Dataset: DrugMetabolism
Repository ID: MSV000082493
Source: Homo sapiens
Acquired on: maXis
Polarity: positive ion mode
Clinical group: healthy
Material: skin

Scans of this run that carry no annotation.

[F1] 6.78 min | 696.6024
productMz: [81.0649, 175.1412, 280.2298, 285.0243, 293.1758, 301.2207, 313.1912, 313.3078, 331.3206, 429.2831, 447.2930, 523.3122, 551.4930, 603.3979, 620.2323, 693.5214, 693.5603, 696.6041]
rel_int: [28, 27, 31, 27, 34, 27, 28, 27, 30, 31, 35, 30, 28, 43, 31, 39, 75, 100]

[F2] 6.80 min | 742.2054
productMz: [87.0386, 108.0832, 117.0862, 135.0982, 174.1334, 175.1243, 204.1531, 233.1773, 234.1797, 311.3004, 405.2265, 433.2932, 541.4286, 680.5726, 705.9338, 738.6180, 739.6036, 740.6021]
rel_int: [16, 12, 100, 16, 13, 13, 24, 25, 15, 12, 12, 23, 11, 11, 11, 17, 14, 32]

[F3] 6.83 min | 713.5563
productMz: [119.0887, 139.1055, 218.0988, 244.0903, 265.1447, 272.2525, 351.6555, 366.1428, 407.2408, 622.2983, 628.9155, 710.4453, 710.5492, 710.5924, 711.1265, 711.5784, 711.7808, 713.5561]
rel_int: [9, 10, 8, 8, 8, 12, 8, 8, 10, 9, 9, 11, 9, 9, 17, 60, 8, 100]

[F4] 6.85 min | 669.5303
productMz: [157.0850, 178.1219, 186.1173, 207.1519, 238.0318, 254.0006, 300.0583, 335.2197, 371.0019, 494.0047, 659.6263, 666.4582, 666.6375, 667.4022, 667.4842, 667.5380, 667.5992, 669.5325]
rel_int: [5, 5, 5, 7, 7, 4, 4, 5, 5, 5, 6, 6, 5, 12, 5, 14, 9, 100]

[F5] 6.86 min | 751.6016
productMz: [99.0750, 115.0710, 117.0828, 146.1177, 166.1277, 175.1281, 176.7854, 204.1571, 224.1677, 233.1739, 279.1924, 331.2547, 349.2628, 427.3033, 621.4225, 679.4788, 737.5095, 751.6044]
rel_int: [9, 12, 11, 8, 9, 10, 6, 7, 11, 8, 7, 8, 8, 8, 8, 7, 7, 100]

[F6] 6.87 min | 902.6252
productMz: [193.9982, 215.1442, 244.1708, 311.1849, 311.2263, 311.9447, 313.1959, 333.0257, 414.1717, 491.2108, 504.3284, 657.4810, 754.5018, 878.0452, 899.6801, 900.1427, 900.6629, 902.6224]
rel_int: [6, 6, 7, 6, 6, 5, 6, 5, 6, 6, 5, 5, 6, 6, 6, 15, 11, 100]

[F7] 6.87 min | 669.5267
productMz: [117.0926, 225.2182, 234.1385, 244.1658, 245.0996, 271.1115, 273.9589, 286.2787, 313.3207, 354.1539, 356.2188, 415.2776, 530.0070, 590.0053, 643.9584, 652.6389, 666.6387, 669.5289]
rel_int: [8, 6, 8, 9, 7, 7, 8, 9, 6, 7, 8, 8, 7, 7, 9, 9, 16, 100]

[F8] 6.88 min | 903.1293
productMz: [99.0762, 188.1281, 291.2200, 293.2032, 302.2070, 360.2553, 420.1040, 432.2890, 447.2957, 505.3443, 698.9893, 853.6568, 859.1418, 883.0321, 899.6413, 900.1546, 901.1346, 903.1182]
rel_int: [5, 6, 8, 7, 6, 6, 7, 7, 5, 5, 5, 5, 6, 6, 8, 7, 6, 100]

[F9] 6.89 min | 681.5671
productMz: [117.0863, 337.1058, 338.1080, 365.1376, 366.1396, 367.1576, 678.4478, 681.5635]
rel_int: [4, 39, 8, 100, 23, 4, 4, 32]

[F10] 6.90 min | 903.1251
productMz: [117.0855, 124.0813, 157.1202, 247.2406, 273.1845, 447.2860, 476.3362, 505.3323, 679.4492, 795.5439, 808.7899, 839.6732, 853.6184, 886.5104, 900.1581, 900.6343, 901.6127, 903.1231]
rel_int: [5, 4, 4, 4, 4, 6, 4, 5, 4, 4, 5, 4, 4, 4, 12, 13, 15, 100]

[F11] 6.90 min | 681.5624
productMz: [115.9617, 117.0857, 337.1036, 338.1045, 365.1371, 366.1394, 679.5861, 681.5605]
rel_int: [2, 3, 56, 11, 100, 28, 2, 34]

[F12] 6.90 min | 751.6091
productMz: [99.0766, 101.0896, 117.0848, 118.0891, 137.1077, 159.1377, 162.8696, 175.1324, 195.1472, 206.1302, 215.1667, 233.1741, 234.1768, 292.8676, 310.2917, 448.3119, 679.4518, 751.6040]
rel_int: [6, 4, 11, 4, 5, 5, 4, 17, 5, 7, 6, 12, 10, 5, 5, 4, 4, 100]

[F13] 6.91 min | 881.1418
productMz: [99.0759, 108.0806, 117.0876, 118.0944, 159.1308, 166.1249, 175.1317, 195.1480, 204.1548, 217.1055, 224.1680, 233.1745, 262.1910, 263.1987, 271.2018, 291.2167, 349.2582, 378.2838]
rel_int: [18, 36, 19, 15, 14, 28, 100, 23, 28, 14, 12, 58, 24, 13, 15, 31, 17, 16]

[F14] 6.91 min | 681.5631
productMz: [117.0871, 233.1696, 337.1047, 338.1070, 339.1058, 365.1360, 366.1384, 367.1472, 681.5673]
rel_int: [5, 3, 60, 12, 2, 100, 27, 3, 39]

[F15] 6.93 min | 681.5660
productMz: [117.0909, 175.1302, 337.1038, 337.1913, 338.1065, 365.1378, 366.1396, 367.1411, 369.1928, 681.5638]
rel_int: [4, 2, 66, 2, 7, 100, 35, 6, 2, 53]

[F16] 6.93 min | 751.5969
productMz: [99.0776, 108.0799, 115.0744, 117.0884, 137.1040, 157.1031, 157.1229, 186.1215, 195.8049, 206.1381, 215.1571, 233.1750, 234.1745, 273.1927, 505.3375, 514.3582, 621.4131, 751.6060]
rel_int: [12, 14, 10, 28, 17, 11, 13, 15, 14, 12, 10, 23, 9, 12, 12, 10, 10, 100]

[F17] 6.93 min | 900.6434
productMz: [99.0742, 108.0829, 117.0873, 156.9868, 215.1427, 244.1667, 282.1983, 285.1657, 398.2747, 405.0042, 447.2986, 453.3297, 505.3405, 655.1190, 679.4885, 795.5447, 889.4836, 898.6147]
rel_int: [42, 55, 100, 78, 49, 46, 61, 46, 52, 48, 62, 41, 41, 42, 41, 41, 46, 52]

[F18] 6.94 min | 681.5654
productMz: [337.1047, 338.1120, 365.1358, 366.1378, 367.1489, 625.3781, 681.5686]
rel_int: [41, 7, 100, 20, 4, 2, 40]

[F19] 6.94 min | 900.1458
productMz: [115.0715, 117.0861, 186.1205, 206.1382, 215.1425, 267.2148, 365.1513, 372.0159, 403.0644, 447.2944, 621.4214, 737.4963, 738.5494, 777.0103, 799.4283, 896.6036, 897.6869, 900.1407]
rel_int: [50, 75, 54, 50, 50, 50, 54, 48, 79, 56, 56, 100, 67, 52, 62, 52, 56, 87]

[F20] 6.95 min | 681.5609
productMz: [117.0879, 175.1265, 337.1041, 338.1069, 339.1061, 365.1365, 366.1392, 513.2546, 569.3152, 625.3803, 626.3828, 681.5645]
rel_int: [4, 2, 57, 13, 2, 100, 24, 2, 4, 7, 4, 49]

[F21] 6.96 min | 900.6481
productMz: [87.0748, 143.0663, 181.0530, 186.1203, 231.1303, 337.1046, 350.2921, 371.2433, 389.2824, 563.3618, 565.5279, 601.8554, 795.5495, 806.2625, 876.7062, 897.2333, 897.4953, 900.6427]
rel_int: [36, 44, 33, 45, 38, 44, 44, 35, 45, 35, 40, 39, 48, 42, 52, 39, 36, 100]

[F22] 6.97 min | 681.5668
productMz: [337.1040, 338.1101, 365.1353, 366.1376, 367.1341, 625.3823, 626.3818, 681.5640]
rel_int: [49, 9, 100, 20, 2, 6, 4, 52]

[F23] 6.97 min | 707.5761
productMz: [97.0982, 101.0920, 117.0914, 153.0824, 181.0822, 231.2045, 253.1755, 365.1369, 366.1440, 399.9999, 402.9993, 461.2179, 523.4620, 614.4135, 633.4114, 658.9892, 676.9963, 707.5757]
rel_int: [3, 3, 7, 3, 3, 5, 5, 100, 20, 3, 3, 3, 6, 4, 3, 3, 4, 46]

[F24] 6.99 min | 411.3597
productMz: [107.0816, 113.0539, 163.0726, 177.1594, 233.1086, 275.1325, 275.2700, 292.0677, 292.9935, 381.2082, 382.8680, 382.9634, 387.6840, 389.2868, 391.0507, 392.2785, 408.3230, 411.3634]
rel_int: [4, 5, 7, 8, 4, 5, 11, 5, 4, 4, 6, 5, 4, 4, 5, 5, 5, 100]

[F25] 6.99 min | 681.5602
productMz: [117.0878, 285.2790, 337.0560, 337.1046, 338.1124, 339.1144, 365.1358, 366.1376, 367.1393, 513.2767, 625.3757, 663.4509, 679.4525, 681.5631]
rel_int: [2, 2, 2, 37, 7, 3, 100, 23, 3, 3, 5, 3, 3, 47]

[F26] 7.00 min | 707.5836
productMz: [117.0907, 176.1138, 233.1760, 271.1591, 273.1248, 310.3333, 365.1324, 365.1817, 366.1415, 409.7685, 543.0290, 624.0161, 625.4874, 701.2022, 704.5485, 705.3344, 705.5067, 707.5790]
rel_int: [7, 4, 6, 6, 5, 5, 100, 10, 25, 5, 6, 5, 5, 5, 5, 7, 6, 72]

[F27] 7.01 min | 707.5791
productMz: [108.0828, 117.0801, 175.1302, 191.1081, 215.0251, 226.0480, 233.0669, 267.1754, 293.1484, 303.1561, 348.6995, 365.1357, 366.0913, 366.1409, 367.1396, 429.2881, 457.1252, 707.5804]
rel_int: [7, 4, 9, 4, 7, 4, 4, 4, 5, 5, 5, 100, 4, 38, 6, 6, 5, 94]

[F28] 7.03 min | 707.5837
productMz: [117.0836, 174.0710, 175.1318, 186.1228, 199.1112, 219.0870, 231.1395, 281.0837, 365.1008, 365.1370, 366.1403, 367.1342, 555.0070, 605.4604, 622.0009, 705.3705, 705.4700, 707.5766]
rel_int: [5, 3, 6, 3, 3, 3, 3, 3, 4, 71, 31, 5, 3, 5, 3, 3, 5, 100]

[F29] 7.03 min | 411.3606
productMz: [85.0965, 121.0958, 138.0258, 149.0563, 152.9808, 163.1558, 171.0119, 219.2132, 250.1155, 261.2451, 275.2672, 315.1248, 322.1664, 327.0427, 367.1986, 369.1535, 391.1501, 411.3637]
rel_int: [9, 9, 7, 7, 8, 8, 8, 9, 7, 8, 7, 8, 9, 7, 12, 8, 8, 100]

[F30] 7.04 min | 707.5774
productMz: [139.0689, 151.0715, 165.0364, 173.1509, 223.1021, 227.2008, 284.2663, 289.2592, 365.1364, 366.1320, 368.2726, 402.1718, 425.3212, 469.3284, 523.3895, 591.4946, 619.0465, 707.5805]
rel_int: [3, 4, 3, 5, 4, 3, 4, 3, 100, 12, 3, 4, 3, 3, 3, 3, 3, 98]
